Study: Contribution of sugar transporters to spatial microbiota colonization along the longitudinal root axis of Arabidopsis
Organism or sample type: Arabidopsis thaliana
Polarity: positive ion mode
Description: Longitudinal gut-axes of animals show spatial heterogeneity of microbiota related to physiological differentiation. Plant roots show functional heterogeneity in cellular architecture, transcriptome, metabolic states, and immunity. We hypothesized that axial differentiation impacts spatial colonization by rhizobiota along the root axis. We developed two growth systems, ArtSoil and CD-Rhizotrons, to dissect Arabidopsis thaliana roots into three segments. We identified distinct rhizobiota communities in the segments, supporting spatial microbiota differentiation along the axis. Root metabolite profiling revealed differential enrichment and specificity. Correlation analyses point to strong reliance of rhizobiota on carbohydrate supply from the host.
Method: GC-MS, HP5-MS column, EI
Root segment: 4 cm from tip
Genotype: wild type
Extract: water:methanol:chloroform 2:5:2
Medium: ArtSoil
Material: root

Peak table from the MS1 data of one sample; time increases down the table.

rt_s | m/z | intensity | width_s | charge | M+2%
793 | 302.123 | 5.7e3 | 2 | 1 | 10
793 | 217.106 | 4.7e3 | 3 | - | -
794 | 392.173 | 8.3e3 | 2 | 1 | 19
794 | 89.041 | 5.6e3 | 2 | - | -
795 | 295.082 | 7.4e3 | 2 | 1 | -
795 | 279.051 | 3.5e3 | 2 | 1 | -
796 | 305.141 | 3.4e3 | 2 | - | -
797 | 147.174 | 3.6e3 | 13 | - | -
797 | 205.106 | 8.7e3 | 2 | 1 | 13
797 | 394.183 | 6.0e3 | 2 | 1 | 19
797 | 333.137 | 3.2e3 | 2 | - | -
798 | 217.072 | 1.8e4 | 1 | 1 | 8
798 | 189.076 | 3.9e3 | 2 | 1 | -
798 | 117.036 | 4.9e3 | 3 | - | -
798 | 129.066 | 2.8e3 | 2 | - | -
798 | 116.065 | 4.9e3 | 2 | - | -
798 | 117.071 | 1.2e4 | 2 | - | -
798 | 161.099 | 2.6e3 | 2 | 1 | -
798 | 101.041 | 5.2e3 | 2 | - | -
802 | 259.117 | 5.9e3 | 2 | 1 | 13
802 | 349.167 | 4.6e3 | 2 | 1 | -
802 | 129.072 | 8.5e3 | 4 | - | -
802 | 69.030 | 3.8e3 | 2 | - | -
802 | 159.083 | 2.8e3 | 3 | 1 | -
802 | 190.087 | 2.9e3 | 1 | - | -
803 | 100.058 | 1.7e4 | 2 | - | -
803 | 341.127 | 8.8e3 | 2 | 1 | 19
803 | 186.099 | 8.6e3 | 2 | - | -
803 | 100.022 | 6.1e3 | 2 | - | -
803 | 188.093 | 5.7e3 | 2 | - | -
803 | 99.037 | 4.9e3 | 2 | - | -
803 | 130.065 | 4.7e3 | 4 | - | -
803 | 84.030 | 3.1e3 | 2 | - | -
803 | 155.058 | 4.1e3 | 1 | - | -
803 | 157.067 | 6.2e3 | 2 | - | -
803 | 393.177 | 4.7e3 | 1 | - | -
803 | 129.037 | 5.4e3 | 2 | - | -
803 | 305.137 | 4.4e3 | 2 | - | -
803 | 257.102 | 2.7e3 | 2 | - | -
803 | 229.105 | 2.5e3 | 3 | - | -
803 | 102.049 | 2.5e3 | 3 | - | -
803 | 205.107 | 1.4e4 | 2 | - | -
803 | 103.057 | 1.2e4 | 2 | 1 | -
803 | 307.156 | 1.1e4 | 2 | 1 | 13
803 | 117.037 | 8.9e3 | 2 | 1 | 12
803 | 319.155 | 8.6e3 | 2 | - | -
803 | 221.085 | 5.6e3 | 3 | - | -
803 | 393.174 | 5.2e3 | 4 | - | -
803 | 133.035 | 5.0e3 | 2 | - | -
803 | 143.053 | 4.5e3 | 2 | - | -
803 | 511.219 | 4.1e3 | 2 | 1 | 39
803 | 277.146 | 3.2e3 | 2 | 1 | 17
804 | 394.182 | 9.0e3 | 2 | 1 | 21
804 | 266.080 | 3.7e3 | 2 | - | -
804 | 347.151 | 2.8e3 | 3 | - | -
804 | 306.144 | 2.7e3 | 2 | - | -
804 | 206.107 | 3.0e3 | 2 | - | -
804 | 204.098 | 2.5e3 | 3 | - | -
804 | 315.102 | 9.8e3 | 2 | 1 | 15
804 | 445.146 | 6.6e3 | 2 | 1 | 24
804 | 211.001 | 4.6e3 | 1 | - | -
805 | 131.039 | 6.1e3 | 1 | - | -
805 | 370.120 | 5.4e3 | 2 | 1 | 16
805 | 387.143 | 3.0e3 | 2 | - | -
805 | 373.092 | 2.7e3 | 1 | 1 | 18
806 | 302.123 | 1.0e4 | 2 | - | -
806 | 276.107 | 3.5e3 | 2 | 1 | -
806 | 392.173 | 1.2e4 | 2 | - | -
806 | 155.097 | 1.1e4 | 1 | - | -
806 | 173.109 | 3.2e3 | 1 | - | -
806 | 227.116 | 2.7e3 | 1 | - | -
806 | 139.068 | 2.7e3 | 2 | - | -
807 | 115.010 | 4.7e3 | 2 | - | -
807 | 128.062 | 3.2e3 | 1 | - | -
807 | 317.141 | 2.0e4 | 1 | - | -
807 | 243.106 | 2.0e4 | 1 | - | -
807 | 345.136 | 1.9e4 | 1 | 1 | -
807 | 318.147 | 1.9e4 | 1 | - | -
807 | 163.062 | 1.9e4 | 1 | 1 | 10
807 | 113.042 | 1.9e4 | 1 | 1 | -
807 | 117.035 | 1.7e4 | 1 | - | -
807 | 331.149 | 1.4e4 | 1 | - | -
807 | 231.088 | 1.4e4 | 1 | - | -
807 | 150.051 | 1.3e4 | 1 | - | -
807 | 103.057 | 1.3e4 | 2 | 1 | -
807 | 255.086 | 1.3e4 | 1 | 1 | -
807 | 435.186 | 1.2e4 | 1 | 1 | 21
807 | 155.056 | 1.2e4 | 2 | - | -
807 | 159.066 | 1.2e4 | 1 | 1 | 14
807 | 204.096 | 1.1e4 | 2 | - | -
807 | 89.042 | 1.1e4 | 3 | 1 | -
807 | 319.137 | 1.1e4 | 1 | - | -
807 | 215.090 | 1.0e4 | 1 | - | -
807 | 151.036 | 1.0e4 | 2 | - | -
807 | 360.159 | 9.7e3 | 1 | - | -
807 | 205.099 | 9.5e3 | 1 | - | -
807 | 271.116 | 9.5e3 | 1 | - | -
807 | 75.104 | 8.5e3 | 2 | - | -
807 | 347.147 | 8.4e3 | 1 | 1 | -
807 | 101.041 | 8.4e3 | 2 | - | -
807 | 177.074 | 7.5e3 | 1 | 1 | -
807 | 207.035 | 7.2e3 | 2 | - | -
807 | 99.027 | 7.2e3 | 1 | - | -
807 | 130.058 | 6.8e3 | 1 | - | -
807 | 230.108 | 6.6e3 | 2 | - | -
807 | 72.039 | 6.5e3 | 2 | - | -
807 | 61.012 | 6.2e3 | 2 | - | -
807 | 111.028 | 6.0e3 | 1 | - | -
807 | 332.155 | 5.8e3 | 1 | - | -
807 | 127.053 | 5.4e3 | 1 | - | -
807 | 454.207 | 5.2e3 | 1 | - | -
807 | 362.146 | 5.2e3 | 1 | 1 | -
807 | 175.061 | 5.2e3 | 1 | - | -
807 | 361.159 | 5.0e3 | 2 | - | -
807 | 118.998 | 4.7e3 | 2 | - | -
807 | 239.056 | 4.7e3 | 1 | - | -
807 | 127.026 | 4.7e3 | 15 | - | -
807 | 69.030 | 4.6e3 | 1 | - | -
807 | 229.101 | 4.3e3 | 1 | - | -
807 | 320.141 | 4.3e3 | 2 | - | -
807 | 242.113 | 4.2e3 | 1 | - | -
807 | 119.032 | 4.1e3 | 2 | - | -
807 | 183.050 | 3.8e3 | 1 | - | -
807 | 91.055 | 3.7e3 | 2 | - | -
807 | 292.126 | 3.5e3 | 1 | - | -
807 | 153.062 | 3.5e3 | 2 | - | -
807 | 241.099 | 3.4e3 | 1 | - | -
807 | 333.151 | 3.4e3 | 1 | 1 | -
807 | 272.117 | 3.1e3 | 1 | - | -
807 | 67.053 | 3.1e3 | 2 | - | -
807 | 216.093 | 3.1e3 | 1 | - | -
807 | 125.042 | 3.1e3 | 1 | - | -
807 | 379.161 | 2.9e3 | 1 | - | -
807 | 85.045 | 2.6e3 | 2 | - | -
807 | 95.047 | 2.6e3 | 2 | - | -
807 | 221.084 | 1.7e4 | 2 | 1 | 13
807 | 189.077 | 1.3e4 | 1 | - | -
807 | 291.124 | 1.0e4 | 2 | - | -
807 | 81.034 | 1.0e4 | 1 | 1 | 28
807 | 142.047 | 8.2e3 | 1 | - | -
807 | 244.109 | 7.1e3 | 2 | - | -
807 | 270.109 | 5.5e3 | 1 | - | -
807 | 141.067 | 4.6e3 | 2 | - | -
807 | 185.054 | 3.3e3 | 1 | - | -
807 | 190.080 | 3.2e3 | 2 | - | -
807 | 109.033 | 3.1e3 | 2 | - | -
807 | 303.125 | 2.9e3 | 3 | - | -
807 | 405.174 | 2.5e3 | 2 | 1 | 34
807 | 101.005 | 2.4e3 | 1 | - | -
807 | 309.133 | 3.7e3 | 2 | - | -
807 | 103.012 | 3.4e3 | 2 | - | -
807 | 253.017 | 2.8e3 | 2 | - | -
810 | 292.133 | 2.1e4 | 2 | 1 | 14
810 | 189.078 | 4.6e3 | 2 | - | -
810 | 333.136 | 4.0e3 | 2 | - | -
810 | 307.153 | 2.7e3 | 2 | - | -
810 | 205.104 | 2.5e3 | 1 | - | -
813 | 221.073 | 4.6e3 | 1 | - | -
813 | 251.091 | 4.5e3 | 2 | - | -
813 | 103.017 | 4.5e3 | 1 | - | -
813 | 257.103 | 2.9e3 | 2 | - | -
814 | 295.081 | 2.2e4 | 1 | 1 | 11
814 | 317.158 | 6.8e3 | 2 | - | -
814 | 129.037 | 4.4e3 | 2 | - | -
814 | 117.070 | 3.4e3 | 2 | - | -
814 | 201.129 | 3.3e3 | 2 | - | -
814 | 217.085 | 1.9e4 | 2 | 1 | -
814 | 129.068 | 2.7e3 | 2 | - | -
814 | 247.116 | 2.7e3 | 2 | 1 | -
814 | 356.114 | 2.9e3 | 1 | - | -
814 | 370.131 | 2.6e3 | 1 | - | -
815 | 299.071 | 8.2e3 | 2 | 1 | 14
815 | 217.078 | 1.9e4 | 1 | - | -
815 | 218.085 | 4.2e3 | 1 | - | -
817 | 276.089 | 5.7e3 | 2 | 1 | 15
817 | 292.133 | 5.9e3 | 2 | - | -
817 | 221.083 | 3.2e3 | 4 | - | -
817 | 355.068 | 2.7e3 | 3 | - | -
819 | 171.076 | 4.3e3 | 3 | - | -
820 | 219.078 | 2.5e3 | 2 | - | -
820 | 257.101 | 3.1e3 | 3 | - | -
823 | 219.080 | 2.5e3 | 1 | - | -
823 | 334.204 | 2.7e3 | 2 | - | -
823 | 392.172 | 5.0e3 | 4 | 1 | 16
823 | 189.076 | 3.9e3 | 4 | 1 | -
824 | 302.123 | 4.4e3 | 3 | - | -
824 | 133.034 | 2.9e3 | 1 | - | -
825 | 206.097 | 2.7e3 | 2 | - | -
826 | 415.039 | 1.2e4 | 2 | 1 | 23
826 | 208.033 | 1.2e4 | 2 | - | -
826 | 384.956 | 9.5e3 | 2 | 1 | 37
826 | 413.056 | 8.8e3 | 2 | - | -
826 | 133.047 | 8.4e3 | 2 | - | -
826 | 209.028 | 7.4e3 | 2 | 1 | -
826 | 359.058 | 5.1e3 | 2 | - | -
826 | 651.142 | 4.8e3 | 2 | 1 | 59
826 | 444.951 | 4.4e3 | 1 | 1 | 27
826 | 414.056 | 4.2e3 | 2 | - | -
826 | 382.976 | 3.6e3 | 2 | - | -
826 | 563.072 | 3.4e3 | 2 | 1 | 41
